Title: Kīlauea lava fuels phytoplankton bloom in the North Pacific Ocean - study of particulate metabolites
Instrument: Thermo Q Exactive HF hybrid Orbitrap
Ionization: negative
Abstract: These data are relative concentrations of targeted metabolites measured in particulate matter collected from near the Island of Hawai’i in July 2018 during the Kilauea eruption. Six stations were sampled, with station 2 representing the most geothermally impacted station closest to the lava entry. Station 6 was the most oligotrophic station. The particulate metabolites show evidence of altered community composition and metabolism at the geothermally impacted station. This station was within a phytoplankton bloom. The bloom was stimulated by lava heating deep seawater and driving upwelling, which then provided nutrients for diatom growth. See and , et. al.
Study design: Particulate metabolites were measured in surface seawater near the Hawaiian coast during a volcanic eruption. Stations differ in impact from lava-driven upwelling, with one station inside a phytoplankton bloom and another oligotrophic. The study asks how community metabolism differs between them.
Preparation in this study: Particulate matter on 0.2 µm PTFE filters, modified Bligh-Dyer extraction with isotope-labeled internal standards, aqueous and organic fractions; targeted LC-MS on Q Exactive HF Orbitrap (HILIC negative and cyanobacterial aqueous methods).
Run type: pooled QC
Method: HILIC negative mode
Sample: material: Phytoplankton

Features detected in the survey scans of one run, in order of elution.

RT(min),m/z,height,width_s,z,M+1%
2.45,239.871,1.4e5,10,-,-
2.45,192.911,1.3e5,22,-,-
2.45,112.985,7.9e4,6,-,-
2.47,109.040,1.5e5,19,-,-
2.48,167.057,3.1e5,144,-,-
2.48,164.035,1.2e5,61,-,-
2.48,346.872,9.5e4,15,-,-
2.50,60.975,9.2e4,10,-,-
2.52,74.993,1.8e5,29,-,-
2.52,137.940,1.2e5,152,-,-
2.52,61.006,1.0e5,10,-,-
2.52,78.966,8.2e4,6,-,-
2.53,236.871,1.1e5,21,-,-
2.53,91.029,7.0e4,8,-,-
2.55,90.970,2.7e5,45,-,-
2.55,135.029,9.8e4,24,-,-
2.56,117.091,7.2e4,8,-,-
2.58,258.099,1.3e5,29,-,-
2.59,194.940,1.2e5,33,-,-
2.59,239.871,8.6e4,6,-,-
2.59,240.088,8.4e4,8,-,-
2.59,115.039,6.4e4,17,-,-
2.59,86.024,5.7e4,7,-,-
2.61,60.967,2.5e5,7,-,-
2.61,60.966,2.4e5,12,-,-
2.61,107.035,1.3e5,8,-,-
2.61,208.934,8.9e4,26,-,-
2.64,226.072,1.1e5,16,-,-
2.64,112.998,6.7e4,6,-,-
2.65,280.265,8.7e4,11,-,-
2.65,89.023,8.4e4,15,-,-
2.67,61.027,2.0e5,39,-,-
2.67,173.957,1.3e5,38,-,-
2.67,101.023,8.5e4,29,-,-
2.67,129.091,7.8e4,7,-,-
2.70,473.283,9.6e4,29,-,-
2.70,366.036,8.7e4,14,-,-
2.70,212.872,5.8e4,8,-,-
2.72,60.869,3.1e5,7,-,-
2.72,355.098,9.9e4,40,-,-
2.73,143.915,6.7e4,8,-,-
2.76,83.024,2.9e5,15,-,-
2.78,154.998,1.4e5,5,-,-
2.79,152.035,1.2e5,39,-,-
2.79,60.974,1.1e5,29,-,-
2.79,273.076,9.2e4,10,-,-
2.79,184.007,8.1e4,7,-,-
2.79,117.018,8.1e4,18,-,-
2.79,96.984,6.8e4,16,-,-
2.79,240.088,5.1e4,4,-,-
2.81,171.102,1.0e5,13,-,-
2.82,227.792,1.4e5,23,-,-
2.82,238.109,8.5e4,25,-,-
2.87,117.091,7.8e4,11,-,-
2.87,226.072,4.9e4,5,-,-
2.89,60.979,1.3e5,6,-,-
2.89,192.911,9.6e4,6,-,-
2.90,98.024,7.4e4,12,-,-
2.92,102.055,9.7e4,62,-,-
2.92,250.145,7.4e4,25,-,-
2.92,411.090,7.0e4,9,-,-
2.92,281.249,6.8e4,6,-,-
2.92,206.163,6.8e4,16,-,-
2.93,125.035,1.9e5,27,-,-
2.93,228.070,9.2e4,6,-,-
2.93,121.065,8.7e4,8,-,-
2.98,92.049,1.1e5,38,-,-
2.99,61.027,2.2e5,14,-,-
2.99,61.009,1.5e5,57,-,-
2.99,78.966,1.1e5,24,-,-
2.99,60.974,9.2e4,14,-,-
2.99,143.915,8.3e4,14,-,-
3.01,87.008,1.1e5,16,-,-
3.03,127.896,1.4e5,17,-,-
3.04,132.867,2.0e5,15,-,-
3.04,98.955,9.2e4,12,-,-
3.04,115.039,7.2e4,10,-,-
3.04,330.905,6.0e4,5,-,-
3.06,205.832,1.5e5,9,-,-
3.06,429.841,9.2e4,6,-,-
3.06,174.954,7.8e4,6,-,-
3.06,169.849,6.9e4,7,-,-
3.07,383.733,3.1e5,8,-,-
3.07,435.805,2.8e5,11,-,-
3.07,519.769,2.0e5,10,-,-
3.07,107.933,1.8e5,10,-,-
3.07,508.770,1.6e5,5,-,-
3.07,439.801,1.3e5,12,-,-
3.07,372.735,1.0e5,5,-,-
3.07,134.864,9.9e4,35,-,-
3.07,510.769,9.0e4,6,-,-
3.07,298.797,8.5e4,7,-,-
3.09,285.800,3.6e5,10,-,-
3.09,346.872,3.3e5,21,-,-
3.09,430.836,3.3e5,14,-,-
3.09,419.837,2.9e5,11,-,-
3.09,417.839,2.7e5,13,-,-
3.09,338.910,2.4e5,31,-,-
3.09,606.704,2.2e5,6,-,-
3.09,381.735,2.2e5,7,-,-
3.09,392.699,2.0e5,6,-,-
3.09,292.767,1.6e5,6,-,-
3.09,394.697,1.4e5,6,-,-
3.09,374.733,1.2e5,6,-,-
3.09,296.763,1.2e5,7,-,-
3.09,390.701,1.1e5,4,-,-
3.09,79.956,9.6e4,50,-,-
3.09,223.798,9.4e4,8,-,-
3.09,740.740,9.3e4,6,-,-
3.10,283.802,3.1e5,8,-,-
3.10,385.731,2.6e5,6,-,-
3.10,294.765,2.1e5,7,-,-
3.10,130.930,1.7e5,10,-,-
3.10,198.865,1.3e5,11,-,-
3.10,336.080,1.2e5,10,-,-
3.10,307.762,1.1e5,7,-,-
3.10,312.171,1.0e5,25,-,-
3.10,383.699,1.0e5,8,-,-
3.10,385.696,9.6e4,6,-,-
3.10,132.928,9.2e4,8,-,-
3.10,218.828,8.3e4,6,-,-
3.10,604.705,7.6e4,6,-,-
3.12,515.772,3.6e5,12,-,-
3.12,437.803,3.5e5,11,-,-
3.12,60.967,2.2e5,16,-,-
3.12,287.798,2.1e5,9,-,-
3.12,526.736,1.6e5,9,-,-
3.12,328.906,1.3e5,13,-,-
3.12,221.800,1.2e5,7,-,-
3.12,524.738,1.1e5,7,-,-
3.12,376.731,1.1e5,6,-,-
3.12,528.734,1.1e5,7,-,-
3.12,115.932,1.1e5,11,-,-
3.12,129.091,7.7e4,39,-,-
3.12,281.249,7.5e4,23,-,-
3.12,387.730,6.8e4,6,-,-
3.13,348.870,2.6e5,13,-,-
3.13,651.808,1.5e5,15,-,-
3.13,227.794,1.2e5,9,-,-
3.13,506.772,1.2e5,12,-,-
3.15,649.810,1.7e5,12,-,-
3.15,427.842,1.3e5,8,-,-
3.16,206.046,1.5e5,34,-,-
3.16,60.975,8.9e4,9,-,-
3.16,234.872,7.4e4,19,-,-
3.18,61.027,2.1e5,24,-,-
3.18,77.968,9.8e4,60,-,-
3.20,140.010,2.3e5,20,-,-
3.21,151.039,7.6e4,9,-,-
3.23,265.148,1.0e5,8,-,-
3.23,366.036,9.5e4,13,-,-
3.23,250.145,7.8e4,7,-,-
3.23,117.091,7.2e4,11,-,-
3.24,209.045,2.4e5,12,-,-
3.24,211.282,7.0e4,7,-,-
3.24,212.873,6.2e4,8,-,-
3.26,193.066,1.4e5,14,-,-
3.26,239.871,6.8e4,6,-,-
3.28,113.023,5.3e4,9,-,-
3.29,357.062,1.2e5,42,-,-
3.29,64.000,9.9e4,10,-,-
3.29,174.954,8.4e4,11,-,-
3.31,60.947,1.4e5,12,-,-
3.31,238.870,8.8e4,13,-,-
3.32,562.875,2.7e5,28,-,-
3.32,83.024,2.2e5,11,-,-
3.32,227.789,1.2e5,21,-,-
3.32,61.010,9.6e4,9,-,-
3.32,91.029,9.1e4,7,-,-
3.32,98.024,6.6e4,15,-,-
3.34,121.065,7.2e4,20,-,-
3.35,651.808,1.1e5,8,-,-
3.37,61.115,3.7e5,4,-,-
3.37,60.869,3.4e5,5,-,-
3.37,129.055,7.1e4,23,-,-
3.37,243.160,6.7e4,14,-,-
3.38,89.023,1.0e5,31,-,-
3.40,60.967,3.2e5,10,-,-
3.40,186.037,7.7e4,19,-,-
3.43,77.968,9.1e4,8,-,-
3.43,184.007,8.4e4,9,-,-
3.45,340.908,1.4e5,35,-,-
3.46,126.952,2.0e5,9,-,-
3.46,143.915,7.6e4,11,-,-
3.46,192.911,6.2e4,7,-,-
3.48,61.027,1.9e5,22,-,-
3.51,194.997,7.9e4,11,-,-
3.52,126.904,2.7e5,12,-,-
3.52,366.035,7.5e4,6,-,-
3.52,265.148,7.3e4,6,-,-
3.52,87.008,5.9e4,6,-,-
3.54,328.906,8.0e4,8,-,-
3.54,117.091,7.9e4,11,-,-
3.54,137.027,6.3e4,9,-,-
3.56,154.992,9.6e4,13,-,-
3.56,228.070,8.3e4,20,-,-
3.56,112.985,8.1e4,13,-,-
3.57,355.099,8.7e4,60,-,-
3.59,235.954,8.8e4,14,-,-
3.59,134.046,7.3e4,17,-,-
